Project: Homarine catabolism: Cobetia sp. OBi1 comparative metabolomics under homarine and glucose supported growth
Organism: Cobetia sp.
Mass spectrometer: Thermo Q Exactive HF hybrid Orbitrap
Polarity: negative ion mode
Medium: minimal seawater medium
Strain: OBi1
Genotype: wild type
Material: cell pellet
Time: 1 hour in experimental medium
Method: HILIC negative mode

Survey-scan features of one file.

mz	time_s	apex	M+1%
82.029	383	1.8e5	-
66.009	383	1.6e5	-
111.055	383	1.6e5	-
147.067	383	1.3e5	-
93.008	383	1.1e5	-
186.078	383	1.1e5	-
107.024	383	1.1e5	-
177.078	383	9.9e4	-
69.008	383	9.8e4	-
162.067	383	8.8e4	-
138.066	383	7.4e4	-
104.024	383	7.4e4	-
108.019	383	6.7e4	-
121.040	383	6.4e4	-
134.071	383	5.8e4	-
149.046	383	5.8e4	-
189.078	383	5.6e4	-
119.060	383	5.0e4	-
94.997	383	4.6e4	-
135.055	383	4.1e4	-
94.004	383	3.4e4	-
96.019	383	3.3e4	-
129.001	383	3.0e4	-
94.962	384	4.7e4	-
93.020	384	4.0e4	-
99.044	384	3.5e4	-
215.033	384	3.2e4	-
337.331	385	3.0e4	-
212.017	386	6.2e4	-
248.582	386	5.1e4	-
258.921	386	5.0e4	-
121.051	387	2.1e5	-
133.051	387	2.0e5	-
131.035	387	1.5e5	-
150.066	387	1.3e5	-
239.140	387	8.0e4	-
89.013	387	7.4e4	-
110.043	387	4.4e4	-
286.912	387	4.2e4	-
107.037	387	4.0e4	-
85.028	388	2.7e5	-
96.984	388	2.3e5	-
157.012	388	8.0e4	-
227.064	388	4.5e4	-
414.876	388	4.0e4	-
300.963	390	7.5e4	-
143.034	390	5.1e4	-
139.937	390	4.7e4	-
79.956	390	3.9e4	-
143.071	390	3.4e4	-
61.005	391	4.1e4	-
61.002	392	2.2e5	-
61.115	392	1.2e5	-
95.983	394	7.0e4	-
144.029	395	6.6e4	-
133.991	395	3.1e4	-
123.901	396	1.6e5	-
164.035	396	5.3e4	-
107.933	396	4.7e4	-
120.056	397	2.3e5	-
105.045	397	2.0e5	-
171.067	397	1.3e5	-
118.040	397	1.3e5	-
157.051	397	1.2e5	-
116.024	397	8.3e4	-
93.008	397	8.0e4	-
90.009	397	7.9e4	-
144.056	397	7.9e4	-
89.013	397	7.2e4	-
121.040	397	6.2e4	-
185.083	397	4.2e4	-
125.994	397	3.3e4	-
61.001	398	2.2e5	-
113.023	398	9.6e4	-
128.993	398	5.9e4	-
134.972	398	3.9e4	-
130.040	399	1.7e5	-
163.062	399	1.6e5	-
133.051	399	1.6e5	-
148.051	399	1.5e5	-
150.066	399	1.2e5	-
131.035	399	1.1e5	-
122.035	399	1.1e5	-
159.067	399	1.1e5	-
129.038	399	7.9e4	-
175.062	399	7.7e4	-
189.077	399	7.1e4	-
146.071	399	5.4e4	-
173.046	399	4.3e4	-
272.883	399	3.7e4	-
127.896	400	3.9e4	-
129.001	400	3.5e4	-
414.877	400	3.5e4	-
77.968	401	9.5e4	-
234.932	402	3.7e4	-
113.035	403	1.7e5	-
76.987	403	1.6e5	-
105.045	403	1.5e5	-
121.051	403	1.5e5	-
68.013	404	1.9e5	-
110.035	404	1.9e5	-
163.062	404	1.1e5	-
66.009	404	1.0e5	-
122.035	404	7.7e4	-
332.884	404	5.0e4	-
378.941	404	4.5e4	-
165.077	404	3.8e4	-
136.947	404	3.0e4	-
226.083	405	9.8e4	-
126.019	405	4.1e4	-
234.921	405	3.5e4	-
159.011	406	3.9e4	-
89.013	406	3.7e4	-
133.040	406	3.7e4	-
210.078	406	2.9e4	-
145.051	408	1.9e5	-
186.078	408	6.8e4	-
119.024	408	3.9e4	-
187.062	408	3.9e4	-
293.892	408	3.5e4	-
172.062	408	3.5e4	-
61.002	409	2.4e5	-
235.953	409	2.3e5	-
101.023	409	1.3e5	-
313.931	409	1.0e5	-
242.052	409	6.4e4	-
149.046	409	6.1e4	-
311.902	409	5.6e4	-
212.132	409	5.5e4	-
198.078	409	4.2e4	-
474.843	409	3.5e4	-
135.055	409	3.2e4	-
119.034	410	5.7e4	-
325.028	410	3.4e4	-
93.017	410	3.2e4	-
116.933	411	2.2e5	-
78.966	412	8.1e4	-
471.943	413	3.0e4	-
148.043	414	2.4e5	-
194.939	415	1.6e5	-
95.975	415	1.4e5	-
105.935	415	8.9e4	-
292.104	415	5.4e4	-
179.056	415	4.7e4	-
210.931	415	4.3e4	-
312.899	415	2.9e4	-
173.957	416	2.7e5	17
194.905	416	1.9e5	-
174.954	416	1.8e5	-
125.899	416	6.8e4	-
560.876	416	5.9e4	-
370.869	416	4.4e4	-
293.891	416	3.9e4	-
206.046	416	3.7e4	-
195.939	416	3.1e4	-
61.115	417	8.5e4	-
309.083	417	6.0e4	-
145.051	418	1.3e5	-
208.934	418	7.8e4	-
147.067	418	6.1e4	-
103.014	418	3.1e4	-
310.902	419	2.1e5	-
292.892	419	1.0e5	-
155.946	419	8.3e4	-
233.924	419	5.3e4	-
366.035	419	3.7e4	-
94.997	419	3.7e4	-
122.024	420	3.0e4	-
130.040	421	9.9e4	-
156.943	421	5.2e4	-
215.033	421	3.7e4	-
116.034	422	3.1e4	-
61.116	423	9.1e4	-
61.009	423	3.4e4	-
212.878	423	3.3e4	-
131.083	424	2.6e5	-
127.050	424	3.3e4	-
115.033	425	1.1e5	-
65.013	426	2.9e5	-
138.066	426	8.2e4	-
65.997	426	7.0e4	-
108.019	426	5.4e4	-
177.077	426	5.2e4	-
84.019	426	4.0e4	-
274.866	427	3.5e4	-
120.056	428	1.6e5	-
159.067	428	7.0e4	-
187.072	428	3.4e4	-
214.081	429	1.4e5	-
257.089	429	1.3e5	-
410.837	429	5.4e4	-
141.000	433	1.4e5	-
61.115	433	1.2e5	-
337.016	433	1.1e5	-
339.013	433	9.5e4	-
131.035	433	9.3e4	-
61.027	433	5.5e4	-
333.859	433	5.2e4	-
125.046	433	4.3e4	-
281.249	435	2.5e5	-
